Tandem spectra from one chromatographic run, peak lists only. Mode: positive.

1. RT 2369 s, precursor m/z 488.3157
mz: [102.124, 151.068, 176.990, 177.020, 181.013, 194.132, 195.003, 221.116, 265.961, 280.937, 314.122, 344.693, 351.250, 369.229, 417.383, 427.275, 432.268, 445.272, 445.326, 446.271, 449.161, 459.234, 470.272, 471.800, 485.109, 485.258, 485.339, 485.410, 486.120, 486.351, 486.415, 486.446]
intensity: [63, 36, 35, 32, 44, 42, 60, 56, 35, 46, 41, 60, 40, 58, 63, 100, 45, 91, 32, 59, 44, 45, 47, 41, 40, 47, 83, 47, 44, 36, 47, 42]

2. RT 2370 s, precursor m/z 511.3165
mz: [124.935, 124.997, 184.073, 207.137, 252.263, 264.262, 277.105, 327.197, 339.181, 339.218, 341.139, 344.715, 375.969, 381.297, 399.168, 405.814, 407.390, 421.301, 445.314, 451.254, 469.238, 471.235, 492.469, 494.385, 508.284, 508.317, 508.389, 508.446, 509.403]
intensity: [51, 59, 54, 42, 68, 100, 45, 58, 76, 47, 34, 69, 61, 55, 57, 43, 59, 36, 46, 35, 45, 61, 47, 51, 51, 55, 55, 34, 51]

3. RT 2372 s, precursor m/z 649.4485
mz: [104.081, 133.081, 165.095, 184.070, 187.053, 202.994, 224.131, 251.181, 257.836, 261.100, 263.839, 264.257, 282.276, 291.195, 326.992, 329.171, 357.228, 357.728, 365.228, 397.220, 425.327, 451.255, 472.267, 500.768, 519.319, 536.018, 541.362, 563.349, 584.470, 611.204, 613.906, 637.190, 640.154, 640.396, 647.439, 649.444]
intensity: [34, 27, 22, 84, 30, 25, 31, 28, 25, 24, 39, 29, 26, 27, 32, 23, 23, 34, 26, 26, 36, 26, 34, 26, 26, 25, 26, 26, 25, 27, 22, 37, 36, 25, 53, 100]

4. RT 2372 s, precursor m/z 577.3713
mz: [139.086, 237.157, 255.228, 290.025, 292.214, 300.884, 335.176, 342.080, 349.818, 371.196, 390.311, 404.917, 412.758, 424.282, 426.205, 450.216, 462.312, 476.021, 478.323, 489.350, 493.246, 507.295, 508.294, 510.291, 516.369, 539.384, 545.274, 549.330, 557.348, 573.866, 574.384, 574.511, 575.398, 575.415, 575.648, 577.376]
intensity: [24, 16, 18, 19, 15, 17, 16, 22, 16, 22, 19, 17, 17, 22, 16, 20, 15, 21, 21, 15, 15, 21, 15, 20, 26, 16, 18, 16, 22, 21, 17, 34, 90, 100, 23, 78]

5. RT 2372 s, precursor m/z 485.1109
mz: [135.058, 176.991, 185.119, 191.138, 225.058, 282.089, 292.135, 324.888, 351.251, 367.271, 371.306, 390.130, 393.949, 419.356, 420.216, 421.256, 441.817, 442.411, 445.271, 446.389, 464.448, 482.291, 482.573, 483.253, 483.321, 483.374, 483.473, 485.111]
intensity: [21, 15, 14, 21, 18, 12, 11, 14, 50, 15, 21, 11, 13, 10, 12, 10, 19, 20, 29, 13, 19, 20, 12, 17, 21, 16, 14, 100]

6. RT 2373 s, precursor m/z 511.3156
mz: [135.006, 152.069, 158.957, 177.089, 185.105, 229.009, 244.234, 264.268, 283.262, 312.904, 315.173, 345.125, 380.978, 382.249, 383.252, 420.815, 438.255, 442.034, 474.478, 492.266, 493.303, 508.298, 508.355, 508.405, 508.412, 509.226, 509.269, 509.308, 509.382, 511.316]
intensity: [26, 16, 16, 21, 17, 24, 17, 17, 15, 18, 20, 17, 21, 19, 16, 17, 25, 14, 16, 15, 17, 31, 14, 32, 26, 24, 14, 45, 34, 100]

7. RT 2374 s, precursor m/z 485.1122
mz: [146.121, 147.183, 203.101, 211.200, 222.211, 230.815, 285.270, 292.203, 318.301, 332.157, 342.319, 347.285, 351.251, 367.252, 368.178, 377.319, 380.136, 419.172, 420.272, 427.268, 441.323, 443.259, 445.288, 446.283, 447.367, 451.287, 452.996, 461.790, 471.312, 478.035, 482.321, 482.367, 482.764, 483.273, 483.415, 485.109]
intensity: [16, 10, 11, 11, 10, 9, 9, 10, 9, 8, 9, 12, 9, 9, 10, 12, 10, 10, 9, 8, 10, 8, 8, 11, 8, 10, 14, 10, 8, 8, 14, 8, 9, 16, 9, 100]

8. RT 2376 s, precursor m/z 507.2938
mz: [130.004, 131.067, 146.118, 184.079, 226.976, 236.236, 264.261, 279.143, 292.193, 301.121, 313.280, 381.252, 381.296, 390.318, 401.249, 402.252, 403.218, 437.224, 437.249, 437.401, 444.248, 445.200, 445.388, 447.258, 463.308, 471.260, 474.776, 488.407, 490.330, 492.504, 504.301, 504.332, 504.343, 505.318, 505.392, 507.292]
intensity: [20, 18, 19, 18, 18, 18, 21, 20, 22, 15, 16, 19, 14, 18, 18, 16, 24, 16, 18, 14, 15, 15, 22, 19, 16, 20, 18, 15, 14, 26, 19, 15, 20, 39, 35, 100]

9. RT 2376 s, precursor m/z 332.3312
mz: [179.015, 197.982, 220.209, 226.252, 228.955, 240.278, 263.121, 273.123, 277.134, 288.169, 290.170, 330.022, 330.221, 330.264, 330.322, 332.329]
intensity: [14, 14, 17, 11, 16, 20, 16, 14, 4, 10, 13, 20, 12, 15, 11, 100]

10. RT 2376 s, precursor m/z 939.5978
mz: [146.981, 184.075, 217.183, 349.192, 402.276, 416.173, 453.211, 476.311, 543.273, 544.613, 559.371, 604.290, 621.500, 623.608, 628.579, 646.861, 723.463, 744.407, 745.536, 749.525, 763.972, 780.089, 782.555, 783.589, 787.191, 796.743, 799.575, 804.548, 806.561, 808.572, 822.515, 832.548, 858.508, 873.570, 897.225, 939.591]
intensity: [42, 23, 23, 26, 19, 22, 25, 23, 18, 25, 24, 21, 21, 29, 24, 19, 18, 18, 18, 20, 22, 21, 36, 30, 19, 18, 22, 18, 18, 37, 23, 19, 19, 19, 19, 100]

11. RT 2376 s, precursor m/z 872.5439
mz: [132.961, 146.985, 184.077, 212.097, 229.132, 297.183, 303.174, 367.774, 368.251, 423.282, 443.242, 456.307, 498.913, 507.433, 526.319, 602.869, 603.181, 603.430, 621.487, 625.533, 626.520, 645.471, 682.508, 694.528, 745.485, 746.492, 749.513, 758.492, 780.683, 783.573, 804.553, 805.541, 807.635, 851.589, 868.540, 870.632]
intensity: [41, 81, 100, 35, 44, 48, 35, 42, 34, 46, 40, 50, 35, 49, 37, 39, 34, 36, 39, 39, 52, 35, 36, 54, 57, 35, 42, 38, 38, 40, 94, 57, 40, 39, 39, 56]

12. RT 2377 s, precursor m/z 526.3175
mz: [104.105, 173.087, 184.070, 187.042, 207.105, 217.087, 269.224, 285.112, 341.297, 359.225, 381.254, 399.283, 401.272, 447.195, 455.322, 460.236, 460.351, 469.251, 480.303, 489.296, 505.142, 520.651, 522.248, 523.395, 523.468, 524.246, 524.344, 524.393, 524.592, 526.321]
intensity: [50, 44, 32, 39, 23, 31, 41, 27, 26, 41, 27, 32, 29, 24, 41, 41, 38, 26, 31, 39, 23, 25, 40, 30, 27, 31, 32, 59, 23, 100]

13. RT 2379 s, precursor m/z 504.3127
mz: [133.081, 204.174, 216.967, 236.927, 341.220, 343.199, 371.180, 389.239, 416.190, 420.220, 425.380, 436.354, 437.260, 445.301, 445.440, 457.196, 463.197, 465.344, 485.311, 487.310, 501.169, 501.222, 501.332, 501.502, 502.101, 502.330, 502.358, 504.310]
intensity: [26, 25, 27, 29, 17, 24, 17, 25, 25, 37, 34, 21, 19, 20, 18, 25, 23, 17, 20, 23, 22, 19, 44, 17, 22, 19, 33, 100]

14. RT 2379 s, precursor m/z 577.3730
mz: [184.065, 189.073, 204.877, 205.147, 236.092, 265.125, 298.299, 307.201, 343.203, 367.245, 386.763, 389.749, 391.183, 397.997, 401.264, 404.321, 408.771, 431.236, 442.900, 447.284, 449.216, 465.237, 467.100, 477.262, 529.322, 529.374, 543.362, 543.408, 547.346, 560.238, 574.437, 575.271, 575.408, 575.485, 575.547, 577.366]
intensity: [22, 21, 26, 17, 19, 18, 20, 23, 20, 20, 23, 24, 17, 24, 22, 20, 22, 26, 27, 19, 18, 26, 30, 25, 24, 21, 19, 18, 21, 22, 36, 18, 100, 57, 17, 43]

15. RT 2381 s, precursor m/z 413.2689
mz: [113.076, 129.065, 142.125, 146.104, 163.118, 183.903, 196.087, 211.056, 259.000, 301.135, 319.303, 325.329, 331.230, 337.189, 338.149, 345.280, 350.368, 367.218, 367.824, 369.378, 371.157, 393.310, 394.225, 400.154, 402.468, 408.832, 410.143, 410.292, 410.421, 411.303, 411.683, 411.736, 413.273]
intensity: [23, 27, 9, 33, 42, 33, 21, 24, 24, 30, 44, 9, 22, 28, 25, 22, 25, 22, 13, 38, 30, 32, 25, 13, 23, 6, 15, 11, 17, 22, 15, 16, 100]

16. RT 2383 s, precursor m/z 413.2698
mz: [122.093, 162.976, 183.111, 186.129, 189.169, 194.033, 198.966, 216.183, 255.181, 262.065, 273.262, 293.173, 295.025, 296.232, 300.294, 301.139, 315.237, 323.238, 332.234, 343.167, 343.196, 348.269, 369.352, 371.165, 391.762, 395.316, 396.262, 397.343, 408.824, 410.418, 410.865, 411.200, 413.268]
intensity: [33, 31, 27, 44, 46, 15, 32, 42, 25, 28, 21, 30, 25, 23, 5, 20, 35, 38, 15, 28, 31, 26, 32, 25, 11, 33, 22, 38, 25, 20, 21, 38, 100]

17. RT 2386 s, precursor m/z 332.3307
mz: [92.059, 150.175, 162.938, 173.142, 199.820, 216.909, 217.269, 223.117, 234.257, 240.260, 241.282, 249.156, 289.149, 307.107, 312.289, 313.228, 330.211, 330.244]
intensity: [81, 34, 33, 75, 61, 58, 69, 52, 69, 100, 77, 45, 52, 70, 63, 64, 48, 84]

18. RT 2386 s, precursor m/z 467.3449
mz: [129.984, 186.116, 192.173, 266.952, 284.160, 294.298, 294.325, 295.305, 295.332, 312.325, 320.089, 321.232, 328.695, 330.117, 335.901, 341.232, 342.206, 352.273, 375.349, 387.883, 391.341, 401.264, 401.305, 402.263, 424.257, 448.315, 451.361, 452.379, 453.369, 464.312, 464.358, 465.227, 465.361, 465.415, 465.766, 467.346]
intensity: [12, 11, 15, 14, 13, 19, 19, 18, 12, 20, 13, 11, 14, 14, 12, 17, 13, 18, 18, 20, 14, 85, 31, 32, 19, 11, 15, 22, 16, 17, 12, 14, 15, 15, 16, 100]

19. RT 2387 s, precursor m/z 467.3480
mz: [134.998, 155.004, 211.825, 251.049, 253.778, 259.112, 294.307, 299.079, 312.349, 329.109, 331.078, 331.313, 335.962, 341.194, 341.235, 342.201, 363.186, 365.266, 372.246, 382.295, 399.251, 401.266, 401.352, 402.273, 403.286, 411.288, 423.262, 448.302, 449.351, 450.161, 450.329, 451.360, 452.383, 465.227, 465.356, 467.348]
intensity: [12, 17, 12, 15, 14, 14, 18, 12, 13, 15, 11, 13, 11, 15, 13, 11, 15, 11, 19, 12, 11, 64, 16, 18, 13, 12, 12, 14, 14, 14, 15, 15, 12, 15, 29, 100]

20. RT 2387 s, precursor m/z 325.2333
mz: [113.082, 117.090, 166.960, 186.219, 191.022, 229.118, 265.142, 269.005, 273.262, 308.100, 323.145, 323.183, 323.196, 323.207, 323.246, 323.331, 325.232]
intensity: [2, 11, 12, 15, 16, 16, 23, 17, 20, 18, 12, 11, 10, 15, 20, 25, 100]

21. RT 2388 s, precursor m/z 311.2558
mz: [107.965, 123.086, 183.098, 210.967, 270.151, 287.686, 302.081, 309.138, 309.206, 309.241, 311.257]
intensity: [26, 30, 21, 25, 40, 39, 41, 73, 91, 32, 100]

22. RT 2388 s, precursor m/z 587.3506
mz: [121.093, 184.068, 233.126, 267.166, 269.041, 332.230, 335.205, 342.040, 352.004, 390.208, 394.257, 406.956, 417.213, 447.296, 448.353, 449.364, 457.284, 463.852, 506.359, 513.305, 519.871, 532.391, 533.291, 543.380, 551.284, 555.344, 573.793, 576.411, 583.388, 584.282, 584.902, 585.036, 585.394, 585.474, 585.532, 587.347]
intensity: [15, 13, 11, 14, 12, 13, 11, 13, 11, 14, 11, 11, 16, 11, 11, 11, 11, 11, 15, 13, 12, 13, 15, 13, 12, 12, 11, 11, 15, 11, 18, 13, 12, 15, 15, 100]

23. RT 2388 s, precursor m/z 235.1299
mz: [155.859, 162.170, 197.032, 197.876, 199.086, 200.101, 203.133, 208.100, 208.812, 209.013, 209.778, 212.008, 212.906, 222.143, 233.123, 233.156]
intensity: [48, 43, 36, 40, 43, 52, 60, 42, 17, 27, 18, 100, 39, 39, 43, 43]

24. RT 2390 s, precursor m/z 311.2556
mz: [157.008, 161.088, 200.014, 201.033, 221.146, 248.209, 251.162, 276.172, 309.054, 309.125, 309.195, 309.236, 311.254]
intensity: [14, 14, 18, 16, 18, 18, 21, 14, 20, 16, 32, 19, 100]

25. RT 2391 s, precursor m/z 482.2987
mz: [123.115, 176.113, 203.096, 277.953, 287.289, 287.923, 288.720, 314.295, 345.890, 376.300, 386.216, 409.045, 409.656, 415.874, 425.261, 438.209, 441.307, 443.214, 445.314, 464.336, 467.139, 468.386, 479.298, 479.346, 480.225, 480.307, 480.340]
intensity: [100, 73, 73, 77, 64, 43, 55, 68, 50, 61, 57, 91, 73, 79, 46, 68, 57, 54, 43, 66, 79, 95, 84, 46, 48, 75, 87]

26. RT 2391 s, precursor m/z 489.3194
mz: [137.097, 151.105, 156.075, 158.967, 179.092, 184.087, 187.121, 202.977, 208.212, 217.078, 225.141, 226.210, 255.110, 264.252, 313.946, 328.111, 351.258, 376.358, 377.760, 422.346, 427.244, 428.375, 429.322, 435.441, 445.272, 445.368, 446.250, 469.316, 486.104, 486.165, 486.352, 486.450, 487.294, 487.352, 487.428, 489.325]
intensity: [17, 16, 28, 12, 15, 18, 18, 21, 23, 18, 18, 11, 21, 16, 18, 16, 13, 12, 12, 13, 17, 13, 11, 12, 12, 19, 19, 17, 16, 17, 18, 22, 23, 100, 20, 57]

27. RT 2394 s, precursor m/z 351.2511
mz: [69.931, 113.900, 124.997, 129.997, 140.982, 151.822, 162.930, 173.092, 217.005, 231.117, 263.160, 264.271, 289.260, 295.325, 309.232, 311.955, 313.196, 313.284, 349.096, 349.186, 351.246]
intensity: [12, 6, 11, 9, 10, 2, 2, 5, 12, 5, 10, 9, 11, 16, 15, 12, 9, 18, 13, 32, 100]

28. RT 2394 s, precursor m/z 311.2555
mz: [175.799, 176.885, 236.998, 253.126, 266.281, 267.286, 297.128, 309.129, 309.200, 309.305, 311.253]
intensity: [15, 17, 30, 23, 33, 63, 26, 62, 69, 19, 100]

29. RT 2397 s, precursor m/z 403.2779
mz: [80.061, 119.087, 121.107, 137.049, 138.058, 184.071, 188.109, 188.131, 191.176, 198.955, 228.138, 234.126, 240.235, 250.259, 270.999, 283.264, 311.288, 327.197, 332.944, 335.937, 341.235, 341.397, 343.210, 345.199, 347.163, 356.251, 359.222, 360.214, 373.871, 376.984, 383.333, 400.345, 401.195, 401.269, 401.343, 403.282]
intensity: [17, 18, 20, 38, 14, 28, 18, 15, 18, 23, 14, 14, 16, 17, 12, 14, 18, 10, 14, 15, 18, 10, 11, 16, 18, 16, 14, 18, 19, 14, 15, 11, 18, 33, 15, 100]

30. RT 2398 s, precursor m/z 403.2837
mz: [49.039, 118.996, 137.042, 137.074, 159.126, 172.110, 184.072, 184.098, 225.165, 235.842, 237.167, 250.250, 263.290, 264.262, 265.975, 278.885, 279.287, 321.282, 328.227, 329.200, 344.247, 346.275, 347.216, 348.246, 373.237, 400.323, 400.365, 401.277, 401.353]
intensity: [30, 66, 96, 42, 74, 50, 100, 58, 49, 62, 57, 74, 53, 51, 47, 33, 82, 41, 39, 47, 62, 47, 41, 46, 42, 36, 49, 92, 38]

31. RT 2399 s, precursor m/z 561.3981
mz: [63.021, 123.900, 134.987, 149.110, 213.104, 218.931, 221.108, 254.149, 267.875, 290.320, 311.215, 319.211, 347.890, 350.119, 360.226, 384.975, 399.006, 399.793, 433.163, 433.245, 437.282, 450.297, 479.412, 480.723, 491.830, 497.233, 497.313, 498.391, 510.018, 514.279, 525.874, 547.344, 559.372, 559.446, 559.533, 561.398]
intensity: [29, 20, 28, 22, 18, 19, 22, 20, 26, 23, 17, 28, 18, 18, 30, 17, 22, 36, 18, 22, 21, 28, 25, 19, 23, 19, 20, 17, 19, 20, 23, 30, 73, 20, 27, 100]

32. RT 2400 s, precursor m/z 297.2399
mz: [48.987, 114.093, 158.965, 163.116, 175.118, 186.227, 212.129, 226.944, 226.968, 280.138, 284.130, 295.151, 297.237]
intensity: [23, 16, 17, 18, 16, 22, 16, 14, 24, 21, 7, 19, 100]

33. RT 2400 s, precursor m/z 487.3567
mz: [118.065, 176.993, 191.036, 199.014, 206.994, 223.090, 285.875, 286.222, 295.182, 319.307, 347.141, 351.232, 369.936, 404.062, 416.726, 423.144, 435.018, 444.354, 445.276, 446.910, 447.158, 467.178, 467.337, 468.903, 485.158, 485.290, 485.340, 487.352]
intensity: [10, 12, 15, 14, 21, 15, 10, 15, 9, 14, 13, 12, 10, 10, 8, 12, 7, 14, 13, 8, 8, 12, 9, 13, 11, 26, 13, 100]

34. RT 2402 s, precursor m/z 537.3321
mz: [96.022, 226.974, 231.959, 247.255, 263.129, 264.275, 302.120, 309.205, 311.194, 323.231, 339.222, 400.262, 401.146, 401.935, 407.306, 407.355, 408.265, 419.862, 424.319, 435.279, 448.249, 463.271, 473.258, 478.333, 491.305, 503.362, 504.811, 517.359, 519.328, 519.383, 534.358, 534.441, 535.305, 535.379, 535.411, 537.335]
intensity: [9, 7, 9, 8, 6, 8, 8, 9, 9, 7, 7, 9, 9, 8, 10, 7, 10, 10, 10, 18, 6, 10, 7, 8, 6, 10, 9, 13, 8, 6, 11, 7, 10, 6, 8, 100]

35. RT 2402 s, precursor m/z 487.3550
mz: [135.006, 151.076, 160.068, 175.094, 192.954, 201.050, 213.011, 239.051, 271.805, 279.962, 297.239, 300.260, 311.022, 346.264, 352.292, 355.213, 361.227, 365.734, 427.035, 427.167, 428.252, 428.293, 431.356, 481.500, 483.382, 484.283, 484.340, 484.480, 485.303, 485.331, 485.369, 487.353]
intensity: [21, 29, 22, 22, 30, 17, 22, 18, 17, 17, 16, 17, 25, 12, 18, 12, 21, 14, 20, 19, 13, 22, 16, 15, 18, 23, 16, 18, 28, 21, 32, 100]

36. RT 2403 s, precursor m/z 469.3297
mz: [162.943, 168.976, 177.131, 179.102, 228.148, 257.180, 257.211, 259.116, 260.179, 264.256, 284.216, 294.302, 295.319, 297.181, 313.197, 313.243, 326.241, 341.265, 342.246, 343.214, 352.871, 381.274, 382.280, 393.260, 401.293, 403.175, 403.263, 417.275, 433.523, 437.299, 451.315, 456.279, 466.250, 467.288, 467.356, 469.334]
intensity: [53, 49, 47, 38, 54, 47, 41, 44, 54, 36, 57, 54, 45, 51, 43, 38, 41, 39, 42, 41, 43, 39, 44, 39, 40, 41, 41, 46, 46, 48, 51, 39, 53, 80, 96, 100]

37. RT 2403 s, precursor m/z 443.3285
mz: [149.122, 173.126, 174.017, 183.109, 191.031, 232.141, 237.109, 242.940, 269.162, 303.231, 306.898, 343.299, 351.110, 364.423, 367.306, 403.259, 405.332, 406.713, 409.766, 419.251, 423.345, 441.145, 441.233, 441.287, 441.320]
intensity: [22, 32, 38, 24, 27, 28, 31, 47, 34, 46, 25, 20, 26, 34, 23, 30, 37, 16, 40, 34, 16, 28, 25, 100, 42]

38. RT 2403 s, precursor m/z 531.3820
mz: [105.002, 119.100, 236.014, 251.075, 257.109, 262.165, 277.198, 280.109, 293.170, 313.214, 323.263, 326.141, 332.140, 343.178, 362.876, 367.200, 381.130, 394.262, 421.445, 457.056, 463.447, 465.379, 469.287, 473.327, 481.740, 489.306, 490.957, 497.273, 528.244, 528.385, 529.313, 529.357, 529.393, 529.432, 529.548, 531.387]
intensity: [32, 29, 22, 31, 33, 31, 34, 33, 31, 23, 21, 26, 29, 24, 31, 21, 26, 26, 24, 23, 33, 47, 21, 23, 29, 21, 24, 30, 28, 21, 21, 58, 48, 22, 28, 100]

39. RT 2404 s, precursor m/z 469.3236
mz: [179.103, 189.137, 218.975, 224.167, 265.959, 281.759, 284.197, 293.105, 294.332, 299.248, 300.195, 312.335, 315.188, 339.259, 340.267, 352.284, 361.242, 366.305, 367.264, 382.296, 395.273, 395.305, 398.208, 401.253, 412.257, 413.288, 435.326, 451.307, 451.360, 452.331, 466.220, 467.258, 467.296, 467.336, 467.349, 467.391]
intensity: [46, 47, 35, 44, 34, 26, 32, 40, 37, 40, 30, 31, 49, 41, 30, 26, 31, 42, 32, 26, 43, 26, 28, 41, 57, 36, 49, 100, 36, 93, 38, 35, 35, 40, 71, 33]

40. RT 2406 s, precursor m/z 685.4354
mz: [156.986, 157.861, 172.849, 180.102, 191.117, 235.165, 276.771, 279.211, 282.172, 285.170, 297.252, 297.856, 315.033, 326.212, 341.882, 350.011, 363.930, 370.227, 373.221, 389.852, 412.257, 417.900, 454.784, 482.564, 501.294, 510.763, 511.335, 533.847, 535.503, 538.987, 563.368, 601.870, 604.092, 635.875, 650.895, 685.435]
intensity: [40, 44, 39, 40, 36, 41, 43, 40, 41, 43, 43, 39, 41, 40, 37, 36, 51, 48, 36, 37, 40, 40, 40, 46, 40, 36, 47, 39, 63, 38, 38, 39, 52, 41, 43, 100]

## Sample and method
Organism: Mus musculus
MS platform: maXis
Study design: Mass spectrometry of mouse samples from a maternal immune stimulation model of autism. Samples cover feces, intestine, cecum, brain and serum, plus plant feed and control runs.
Material: brain
Data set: Autism MIA mouse model 20140808
